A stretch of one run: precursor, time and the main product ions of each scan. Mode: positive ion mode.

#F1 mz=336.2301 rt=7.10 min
strong (>30%): 220.1338 336.2272
medium (5-30%): 81.0188 114.0895 147.1209 167.0367 273.2220 318.2152

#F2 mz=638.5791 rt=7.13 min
strong (>30%): 296.2598 297.2646 341.3162
medium (5-30%): 261.2198 279.2342 279.2527 280.2378 280.2576 306.2458 318.2345 325.3037 342.3184 620.4664 625.3860 625.4200
weak (<5%): 80.0524 143.1301 147.1159 153.1276 163.1503 209.1391 263.2429 278.2504 280.2757 281.2685 298.2648 620.4557

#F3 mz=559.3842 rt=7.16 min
strong (>30%): 133.0862 150.0254 245.2222 253.2135 279.2383 280.2667 295.2300
medium (5-30%): 45.0352 81.0714 89.0616 109.1019 168.0762 233.1833 235.2064 241.1101 277.2218 296.2538 296.2660 321.2458

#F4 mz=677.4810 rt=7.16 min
strong (>30%): 334.2122 380.2095
medium (5-30%): 210.1126 261.2203 281.2661 318.2164 318.2540 319.2440 379.1219 381.2356 382.2194 631.3167 631.4652 659.3578 677.4778
weak (<5%): 131.0927 133.0992 135.1111 364.3247 631.4924 641.3411

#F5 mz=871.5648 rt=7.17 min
strong (>30%): 296.2584
medium (5-30%): 179.0677 193.0855 279.2338 323.1418 393.1668 457.2194
weak (<5%): 161.0586 163.0784 199.0736 261.2119 261.2231 263.1043 291.1037 527.2637

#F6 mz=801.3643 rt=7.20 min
strong (>30%): 801.3568
medium (5-30%): 127.0390 211.0966
weak (<5%): 109.0293

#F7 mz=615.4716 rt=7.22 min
strong (>30%): 318.2419 319.2325 320.2554
medium (5-30%): 301.1968 318.2114 321.2585
weak (<5%): 317.2152 319.2640 347.2140 544.3786 597.4502

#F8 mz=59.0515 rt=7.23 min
strong (>30%): 43.0209
medium (5-30%): 41.0412 42.0122 42.8919 59.0501
weak (<5%): 42.0175 44.0295 53.0037

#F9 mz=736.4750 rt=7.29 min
strong (>30%): 439.2172 736.4817
medium (5-30%): 205.1239 280.2626 297.2648 318.2479 330.3317

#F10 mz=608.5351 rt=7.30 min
strong (>30%): 296.2604
medium (5-30%): 233.2302 279.2332
weak (<5%): 83.0898 127.1134 135.1208 167.1434 169.1241 243.2100 261.2191 261.2297 311.1327

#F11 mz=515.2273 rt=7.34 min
strong (>30%): 221.1151 249.1110 385.1306 413.1133 445.1510
medium (5-30%): 105.0735 179.0297 197.0491 217.1009 357.1284 367.1080 483.1921
weak (<5%): 88.0748 107.0511 167.0247

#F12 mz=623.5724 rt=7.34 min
strong (>30%): 280.2653 298.2757 308.2932 310.3149 328.3213
medium (5-30%): 81.0716 83.0885 161.1331 181.1555 207.2040 263.2284 273.2514 279.2301 281.2469 296.2549
weak (<5%): 109.1035

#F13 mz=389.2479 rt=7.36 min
strong (>30%): 207.0332 223.0643 281.0512
medium (5-30%): 149.0455 191.0040 208.0369 225.0431 248.9902 265.0210 266.9970 389.2464
weak (<5%): 73.0480 105.0728 119.0858 133.0140 162.9742 211.1084 250.9681 297.0816 354.2764 357.0383

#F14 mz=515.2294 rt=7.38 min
strong (>30%): 221.1174
medium (5-30%): 179.0334 197.0439 207.0341 219.1009 223.0664 249.1035 367.1227 369.1269 413.1132 445.1520 455.1848
weak (<5%): 95.0463 95.0841 164.0470 191.1065 193.1278 207.0287 221.1383 229.0912 233.1161 275.0903 445.1271

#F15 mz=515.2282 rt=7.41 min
strong (>30%): 221.1171
medium (5-30%): 179.0369 191.1057 197.0415 265.1136 353.1331 445.1353 445.1650 455.2128 497.2159 515.2313
weak (<5%): 123.0420 133.0982 150.0287 160.0520 164.0471 191.0392

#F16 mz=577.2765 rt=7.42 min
strong (>30%): 495.1364
medium (5-30%): 147.1183 161.1313 171.1248 253.1986 271.2053 433.2709 462.1901
weak (<5%): 81.0686 261.2253

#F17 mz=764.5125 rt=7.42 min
strong (>30%): 291.2705 308.2956 439.2111
medium (5-30%): 203.1093 383.1411 383.1682
weak (<5%): 134.0679 747.4822

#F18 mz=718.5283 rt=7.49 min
strong (>30%): 384.3274 665.5988 718.5301
medium (5-30%): 89.0625 177.1116 287.2605 346.2787 401.3510 401.3743 547.3406 665.5712 683.6010 701.5206 701.6096 701.6309
weak (<5%): 99.1138 133.0819 263.2313 355.2811 395.1829

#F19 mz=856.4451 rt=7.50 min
strong (>30%): 321.1130 351.1227 455.1920 483.1850 531.2312 585.2565 687.3240 719.3558 810.5591
medium (5-30%): 161.0615 163.0718 193.0780 199.0835 421.1734 585.2377

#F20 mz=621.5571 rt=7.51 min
strong (>30%): 307.2628 324.2869
medium (5-30%): 81.0706 95.0848 109.0994 199.1303 273.2533 296.2516 296.2622 308.2916 324.2526
weak (<5%): 67.0565 123.1133 215.1201 233.2230 261.2129 279.2643 280.2743 320.2655 325.3002

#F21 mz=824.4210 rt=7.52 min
strong (>30%): 199.0766 321.1090 322.1032 423.1849 483.1732 705.3209
medium (5-30%): 137.0594 161.0600 163.0719 179.0668 289.0757 291.1013 297.1109 301.1286 303.0988 306.1247 321.1294 323.1270 359.1157 359.1293 391.1509 451.1585 461.1996 527.2962 585.2343 687.3195 705.3377 824.4297

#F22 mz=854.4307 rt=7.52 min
strong (>30%): 351.1220 453.1869
medium (5-30%): 291.0977 319.0981 321.1136 323.1279 352.1313 421.1597 425.1935 557.2485 717.3355 735.3213 808.5671 854.4186
weak (<5%): 320.1241 451.1405 615.2702 717.2927 735.3528

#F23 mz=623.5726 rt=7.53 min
strong (>30%): 263.2414 280.2637 281.2564 298.2717 308.2932
medium (5-30%): 83.0893 97.1007 121.1078 147.1155 156.1398 165.1209 172.1295 175.1491 179.1468 210.1924 245.2299 273.2610 291.2647 309.2618 324.2897 325.2890
weak (<5%): 81.0706 119.0878 155.1063 179.1759 189.1635 224.2050 274.2665

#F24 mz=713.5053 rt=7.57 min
strong (>30%): 654.4219 713.5084
medium (5-30%): 196.1344 210.1480 214.1444 314.1976 324.2862 541.3553 676.4066 676.4579
weak (<5%): 308.3036 527.3367 654.4471 660.4300

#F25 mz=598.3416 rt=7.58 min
strong (>30%): 320.2553 511.3080 557.3093
medium (5-30%): 264.2417 281.2694 282.2640 282.2779 299.2710 319.2210 449.2656 493.3010 575.3256
weak (<5%): 80.0488 93.0703 97.1031 100.0772 169.1214 187.1422 275.1220 301.1431 513.3359

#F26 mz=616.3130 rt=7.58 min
strong (>30%): 320.2564 575.2850
medium (5-30%): 319.2170 477.2122 511.2420 557.3270 558.3185
weak (<5%): 143.0827 177.1115 318.2318 320.2262 346.2802 511.2995 581.4132

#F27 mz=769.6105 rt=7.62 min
strong (>30%): 418.3101 436.3205 454.3246
medium (5-30%): 81.0686 215.1811 233.1937 240.1672 280.2675 304.2146 347.2310 349.2474 363.2242 366.2478 380.2493 419.2939 437.3140 472.3354
weak (<5%): 168.0676 245.2326

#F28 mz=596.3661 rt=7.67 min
strong (>30%): 263.2348 271.1186 280.2595 281.2527 298.2796 381.2706 561.3706
medium (5-30%): 80.0516 81.0336 83.0891 121.0967 153.0942 207.1734 273.0932 281.2641 282.2793 345.2349 345.2493 363.2440 363.2648 399.2998

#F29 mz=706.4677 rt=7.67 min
strong (>30%): 259.1683 381.2891
medium (5-30%): 203.1032 247.2088 291.2412 307.2560 339.2384 383.3657 391.2603
weak (<5%): 73.0305 165.0889 409.1908

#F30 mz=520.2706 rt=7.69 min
strong (>30%): 184.0738
medium (5-30%): 105.0699 116.9678 119.0890 125.0010 195.0367 249.1197 263.1308 502.3245 503.2271 503.2421
weak (<5%): 86.0969 119.0539 133.1033 145.0976

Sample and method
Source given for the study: unidentified soil organisms
MS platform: TripleTOF 5600
Material: soil
Method: positive mode, TripleTOF 5600
Dataset: Nitrogen deposition soil samples
Accession: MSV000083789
